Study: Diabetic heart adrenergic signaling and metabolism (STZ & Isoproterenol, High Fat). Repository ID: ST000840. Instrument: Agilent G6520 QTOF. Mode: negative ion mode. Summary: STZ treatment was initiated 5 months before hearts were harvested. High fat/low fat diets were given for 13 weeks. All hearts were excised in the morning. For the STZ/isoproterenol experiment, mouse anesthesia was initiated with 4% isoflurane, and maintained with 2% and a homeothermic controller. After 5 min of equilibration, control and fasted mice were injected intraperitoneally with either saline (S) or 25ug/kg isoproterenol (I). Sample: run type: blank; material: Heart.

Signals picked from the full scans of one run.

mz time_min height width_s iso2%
326.746 10.60 1.6e4 55 -
272.783 10.60 1.3e4 54 -
210.832 10.60 1.0e4 59 -
622.522 10.62 7.5e3 55 -
766.497 10.62 7.4e3 33 -
270.786 10.65 4.1e4 54 -
266.792 10.65 3.8e4 57 -
152.875 10.65 1.8e4 69 -
386.700 10.65 6.7e3 50 -
446.654 10.67 1.2e4 51 -
268.789 10.68 6.3e4 57 -
150.878 10.68 1.8e4 69 -
564.565 10.68 1.2e4 53 -
208.835 10.68 7.8e3 58 -
94.919 10.70 2.4e4 102 -
384.703 10.72 7.0e3 53 -
440.663 10.73 6.1e3 54 -
324.749 10.75 8.2e3 53 -
766.514 10.77 8.1e3 171 -
270.963 10.78 8.7e3 63 -
146.975 10.92 7.2e4 8 34
201.028 10.93 2.3e5 6 2
115.014 10.93 7.4e4 9 -
313.039 10.93 2.0e4 6 -
114.018 10.93 1.8e4 9 -
258.985 10.93 9.5e3 6 -
370.996 10.93 8.4e3 6 -
226.913 10.93 8.2e3 7 -
258.837 10.93 7.3e3 6 -
256.839 10.93 7.3e3 6 -
293.022 10.93 6.3e3 6 -
187.033 10.95 8.9e5 10 2
186.036 10.95 2.3e5 9 -
1009.996 10.95 4.0e4 9 5
223.009 10.95 3.0e4 6 -
220.998 10.95 2.4e4 7 -
280.966 10.95 1.7e4 7 -
335.020 10.95 1.6e4 5 -
392.976 10.95 6.5e3 5 -
166.940 10.95 6.1e3 6 -
89.019 10.96 1.8e4 9 -
244.991 10.96 1.6e4 5 -
217.042 10.96 1.5e4 7 -
111.000 10.96 1.2e4 8 -
108.984 10.96 1.2e4 8 -
208.948 10.96 9.9e3 7 -
168.955 10.96 9.4e3 8 -
87.003 10.96 8.6e3 8 -
364.947 10.96 8.5e3 5 -
418.999 10.96 7.8e3 5 -
144.959 10.96 6.1e3 8 -
171.018 10.98 3.3e4 7 -
193.000 10.98 2.1e4 7 -
240.038 10.98 1.5e4 7 -
274.917 10.98 8.1e3 6 -
190.985 10.98 7.7e3 7 -
305.009 10.98 6.2e3 11 -
216.960 11.00 1.3e4 7 -
275.000 11.00 8.4e3 6 -
256.952 11.00 8.1e3 7 -
232.992 11.00 7.5e3 8 -
322.922 11.00 6.3e3 8 -
128.028 11.03 1.2e5 11 -
150.009 11.03 2.0e4 10 -
116.964 11.05 8.9e3 75 -
255.970 11.05 7.2e3 9 -
141.009 11.06 8.4e4 42 -
195.043 11.06 8.7e3 8 -
774.515 11.06 6.2e3 236 -
59.010 11.08 2.2e4 147 -
328.970 11.08 1.2e4 28 -
181.000 11.10 6.7e3 52 -
246.970 11.11 2.1e4 32 -
204.960 11.13 1.5e4 47 -
310.921 11.13 8.3e3 41 -
286.961 11.15 1.1e4 32 -
352.929 11.15 8.2e3 32 -
498.804 11.15 6.1e3 41 -
506.814 11.18 1.2e4 37 -
270.931 11.20 1.3e4 40 5
400.853 11.21 2.2e4 43 -
334.883 11.21 1.4e4 46 -
546.806 11.21 7.3e3 37 -
564.772 11.21 6.5e3 39 -
612.775 11.23 1.2e4 35 -
440.844 11.23 9.0e3 40 -
824.698 11.23 8.7e3 30 -
352.849 11.25 1.2e4 49 -
294.891 11.30 2.2e4 51 4
392.841 11.30 9.8e3 46 -
286.879 11.33 1.1e4 48 -
458.811 11.33 9.9e3 43 -
228.921 11.36 2.0e4 52 -
122.961 11.40 1.2e4 68 -
180.919 11.40 6.4e3 57 -
246.887 11.41 1.6e4 59 -
188.930 11.45 4.0e4 64 -
162.952 11.50 6.3e3 56 -
173.095 11.64 8.3e3 31 -
151.018 11.71 2.2e4 15 -
